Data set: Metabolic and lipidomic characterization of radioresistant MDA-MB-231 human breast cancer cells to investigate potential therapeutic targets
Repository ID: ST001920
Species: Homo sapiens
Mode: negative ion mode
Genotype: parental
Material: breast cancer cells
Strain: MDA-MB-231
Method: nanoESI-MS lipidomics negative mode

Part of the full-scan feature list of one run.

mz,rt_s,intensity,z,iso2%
599.6,74,1.9e3,-,-
789.6,74,3.9e3,-,-
560.3,74,3.8e3,-,-
617.1,74,3.0e3,-,-
589.3,74,2.7e3,-,-
569.2,74,2.5e3,-,-
606.1,74,2.4e3,-,-
580.9,74,2.3e3,-,-
549.8,74,2.2e3,-,-
837.6,74,2.1e3,-,-
617.6,74,1.9e3,-,-
609.3,74,5.0e3,-,-
863.7,74,4.6e3,1,-
581.2,74,2.8e3,-,-
599.9,74,2.2e3,-,-
889.8,74,1.9e3,-,-
613.7,74,2.9e3,-,-
624.1,74,2.4e3,-,-
761.2,74,4.5e3,-,-
596.4,74,4.1e3,-,-
612.0,74,4.0e3,-,-
556.8,74,3.6e3,-,-
1068.4,74,2.3e3,1,-
622.3,74,2.0e3,-,-
773.6,74,1.9e3,-,-
757.4,74,1.8e3,-,-
819.5,74,3.1e3,-,-
510.0,74,2.8e3,-,-
746.6,74,2.6e3,-,-
642.1,74,2.3e3,-,-
608.2,74,5.1e3,-,-
861.6,74,3.2e3,-,-
810.3,74,2.6e3,-,-
622.2,74,2.0e3,-,-
750.8,74,1.9e3,-,-
606.9,75,4.3e3,-,-
790.4,75,3.7e3,-,-
759.6,75,3.6e3,-,-
550.2,75,3.5e3,-,-
566.8,75,2.9e3,-,-
630.9,75,2.8e3,-,-
805.9,75,2.7e3,-,-
619.0,75,2.1e3,-,-
581.6,75,2.1e3,-,-
640.5,75,2.0e3,-,-
774.7,75,1.8e3,-,-
803.5,75,1.8e3,-,-
592.2,75,4.4e3,-,-
863.7,75,3.9e3,-,-
809.7,75,3.0e3,-,-
640.0,75,2.9e3,-,-
640.2,75,2.3e3,1,-
641.0,75,2.2e3,-,-
762.3,75,2.0e3,-,-
533.0,75,2.0e3,-,-
631.4,75,1.8e3,-,-
538.1,75,4.4e3,-,-
590.2,75,3.2e3,-,-
534.1,75,2.8e3,-,-
626.3,75,2.4e3,1,-
888.8,75,2.0e3,-,-
507.2,75,2.0e3,-,-
859.6,75,1.9e3,-,-
596.2,75,4.6e3,-,-
615.5,75,3.3e3,-,-
818.4,75,3.3e3,-,-
600.7,75,2.2e3,-,-
548.9,75,2.2e3,-,-
576.0,75,3.3e3,-,-
636.1,75,2.1e3,-,-
807.6,75,4.7e3,-,-
789.6,75,4.0e3,-,-
757.9,75,3.6e3,-,-
600.1,75,2.8e3,-,-
512.1,75,2.6e3,-,-
889.6,75,2.2e3,-,-
833.0,75,1.9e3,-,-
611.9,75,4.0e3,-,-
595.5,75,3.8e3,-,-
567.0,75,3.8e3,-,-
807.0,75,3.5e3,-,-
509.9,75,2.6e3,-,-
775.6,75,2.5e3,-,-
774.4,75,2.2e3,-,-
1088.2,75,2.0e3,-,-
1064.5,75,1.8e3,-,-
595.2,75,4.8e3,-,-
837.6,75,2.7e3,-,-
540.2,75,2.6e3,-,-
632.2,75,2.5e3,-,-
816.4,75,2.2e3,-,-
649.3,75,1.8e3,-,-
560.3,76,3.3e3,-,-
615.2,76,2.7e3,-,-
804.5,76,2.2e3,-,-
578.4,76,3.8e3,-,-
885.2,76,3.7e3,-,-
614.8,76,2.4e3,-,-
776.9,76,2.1e3,-,-
862.6,76,2.0e3,-,-
512.4,76,1.8e3,-,-
787.5,76,4.6e3,-,-
565.7,76,4.5e3,-,-
807.2,76,3.5e3,-,-
764.6,76,2.4e3,-,-
759.6,76,4.8e3,-,-
550.1,76,3.4e3,-,-
591.7,76,3.2e3,-,-
666.3,76,2.4e3,-,-
751.5,76,2.4e3,-,-
617.8,76,2.1e3,-,-
716.6,76,2.1e3,-,-
580.1,76,3.4e3,-,-
557.9,76,2.5e3,-,-
638.3,76,2.1e3,-,-
1042.3,76,2.0e3,-,-
857.5,76,1.9e3,-,-
871.5,76,1.8e3,-,-
818.5,76,4.8e3,1,-
608.2,76,4.6e3,-,-
578.2,76,4.5e3,-,-
888.7,76,3.3e3,-,-
784.1,76,3.2e3,-,-
809.1,76,2.6e3,-,-
832.0,76,2.5e3,-,-
615.4,76,2.4e3,-,-
1012.5,76,2.3e3,-,-
911.6,76,2.3e3,1,-
1062.4,76,1.9e3,-,-
835.6,76,4.8e3,-,-
509.1,76,4.7e3,-,-
587.7,76,3.7e3,-,-
510.7,76,3.1e3,-,-
588.8,76,2.5e3,-,-
507.0,76,2.3e3,-,-
762.4,76,2.2e3,1,-
774.6,76,2.0e3,-,-
1068.5,76,2.0e3,-,-
745.6,76,1.9e3,-,-
624.9,76,1.8e3,-,-
886.6,76,4.7e3,-,-
580.4,76,3.0e3,-,-
1066.6,76,2.5e3,-,-
577.4,76,2.2e3,-,-
611.4,77,4.6e3,-,-
583.4,77,3.8e3,-,-
719.6,77,2.6e3,-,-
580.7,77,2.3e3,-,-
567.9,77,4.3e3,-,-
861.7,77,3.4e3,-,-
784.4,77,3.0e3,-,-
623.0,77,2.1e3,-,-
558.6,77,4.6e3,-,-
748.7,77,4.4e3,-,-
789.7,77,3.8e3,-,-
836.6,77,3.5e3,-,-
609.6,77,3.5e3,-,-
551.5,77,3.0e3,-,-
597.2,77,2.9e3,-,-
552.4,77,2.5e3,-,-
630.3,77,2.4e3,-,-
792.4,77,2.2e3,-,-
838.6,77,2.0e3,-,-
1061.9,77,2.0e3,-,-
1066.6,77,2.0e3,-,-
778.5,77,1.9e3,-,-
569.3,77,2.6e3,-,-
762.4,77,2.4e3,-,-
722.6,77,2.2e3,-,-
534.4,77,4.9e3,-,-
785.3,77,4.5e3,-,-
759.4,77,3.6e3,-,-
776.6,77,2.7e3,-,-
888.9,77,2.5e3,-,-
791.4,77,2.1e3,-,-
620.1,77,2.1e3,-,-
634.1,77,1.9e3,-,-
758.1,77,3.6e3,-,-
590.0,77,3.6e3,-,-
810.1,77,3.3e3,-,-
750.6,77,2.4e3,-,-
862.6,77,2.3e3,-,-
721.6,77,1.9e3,-,-
764.6,77,1.9e3,-,-
552.2,77,3.0e3,-,-
777.6,77,2.4e3,-,-
837.0,77,2.3e3,-,-
557.7,77,2.3e3,-,-
837.6,77,2.3e3,-,-
579.5,77,2.2e3,-,-
791.5,77,2.0e3,-,-
523.4,77,1.8e3,-,-
834.7,78,2.7e3,-,-
579.3,78,2.7e3,-,-
632.3,78,2.6e3,-,-
510.0,78,2.6e3,-,-
1066.7,78,2.5e3,-,-
811.5,78,1.8e3,-,-
639.4,78,1.8e3,-,-
610.9,78,5.0e3,-,-
